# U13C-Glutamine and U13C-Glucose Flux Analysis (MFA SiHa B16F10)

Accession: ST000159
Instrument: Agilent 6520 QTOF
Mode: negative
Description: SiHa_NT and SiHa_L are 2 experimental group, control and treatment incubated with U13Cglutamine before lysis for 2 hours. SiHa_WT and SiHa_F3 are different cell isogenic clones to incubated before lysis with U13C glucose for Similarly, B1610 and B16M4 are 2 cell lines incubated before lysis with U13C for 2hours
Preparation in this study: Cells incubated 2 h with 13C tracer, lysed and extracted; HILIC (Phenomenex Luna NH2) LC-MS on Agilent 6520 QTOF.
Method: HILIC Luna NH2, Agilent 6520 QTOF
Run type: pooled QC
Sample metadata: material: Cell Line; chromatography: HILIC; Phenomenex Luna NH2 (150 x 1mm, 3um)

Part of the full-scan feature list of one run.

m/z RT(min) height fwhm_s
217.104 11.55 1.6e3 6
274.060 11.55 1.3e3 13
464.899 11.56 1.3e3 11
204.970 11.60 1.7e3 41
118.051 11.60 1.5e3 40
211.073 11.61 1.5e3 77
358.890 11.65 2.9e3 26
298.103 11.65 2.7e3 23
443.133 11.65 1.9e3 19
518.866 11.65 1.2e3 15
336.959 11.68 1.9e3 47
272.112 11.68 1.5e3 23
257.049 11.70 3.1e3 32
380.930 11.70 1.1e3 13
442.135 11.71 1.7e3 40
306.025 11.75 2.0e3 8
270.941 11.75 1.1e3 21
478.968 11.76 1.4e3 14
178.982 11.76 1.3e3 11
426.931 11.76 1.2e3 13
678.791 11.76 1.1e3 6
155.051 11.78 1.2e3 24
174.060 11.78 1.2e3 6
280.969 11.80 3.5e3 24
257.053 11.80 3.0e3 13
500.910 11.80 1.7e3 10
283.264 11.83 1.9e3 108
443.130 11.83 1.6e3 12
248.978 11.85 1.6e3 7
582.868 11.86 1.3e3 23
600.848 11.86 1.2e3 13
225.098 11.88 2.6e3 26
526.976 11.88 1.5e3 16
560.975 11.88 1.4e3 22
143.021 11.90 2.0e3 73
686.918 11.91 1.3e3 43
444.973 11.93 2.3e3 38
418.959 11.93 1.7e3 19
523.930 11.93 1.1e3 22
411.990 11.95 1.7e3 77
704.841 11.95 1.2e3 13
118.969 11.96 1.2e3 72
232.924 11.98 3.4e3 22
373.010 11.98 3.1e3 59
656.997 11.98 2.0e3 24
334.135 11.98 1.3e3 45
257.056 12.00 2.6e3 7
586.996 12.00 1.9e3 46
622.853 12.00 1.3e3 24
396.966 12.01 2.8e3 82
274.126 12.01 2.2e3 23
604.933 12.03 2.4e3 65
500.903 12.03 1.5e3 13
209.004 12.03 1.3e3 63
362.972 12.05 3.6e3 76
633.032 12.05 2.3e3 52
650.862 12.05 1.2e3 9
405.157 12.06 3.3e3 156
306.026 12.06 3.0e3 62
493.992 12.06 1.5e3 53
422.992 12.08 3.7e3 70
626.899 12.10 1.3e3 8
792.887 12.10 1.3e3 36
664.865 12.10 1.2e3 28
504.994 12.11 3.6e3 60
257.053 12.11 3.0e3 24
434.947 12.11 1.7e3 56
248.981 12.11 1.6e3 19
710.886 12.11 1.6e3 38
537.014 12.11 1.4e3 42
208.067 12.11 1.2e3 10
451.161 12.13 2.4e3 44
455.013 12.13 1.9e3 59
413.000 12.13 1.9e3 53
346.018 12.13 1.8e3 69
224.022 12.13 1.6e3 73
494.998 12.13 1.3e3 48
518.869 12.13 1.2e3 45
232.962 12.15 1.8e3 7
560.978 12.15 1.4e3 5
162.970 12.15 1.2e3 10
582.874 12.15 1.2e3 31
329.987 12.15 1.2e3 43
766.803 12.15 1.2e3 5
255.233 12.16 2.1e3 22
336.957 12.16 1.8e3 12
526.975 12.16 1.5e3 42
626.909 12.16 1.5e3 17
706.835 12.16 1.4e3 11
552.032 12.16 1.2e3 47
656.993 12.18 2.4e3 44
660.837 12.18 1.2e3 21
532.982 12.20 2.9e3 67
291.008 12.20 2.2e3 64
599.235 12.20 1.3e3 30
60.018 12.21 1.3e3 68
441.938 12.21 1.1e3 30
165.040 12.23 3.9e3 52
516.948 12.23 1.6e3 80
248.052 12.23 1.2e3 27
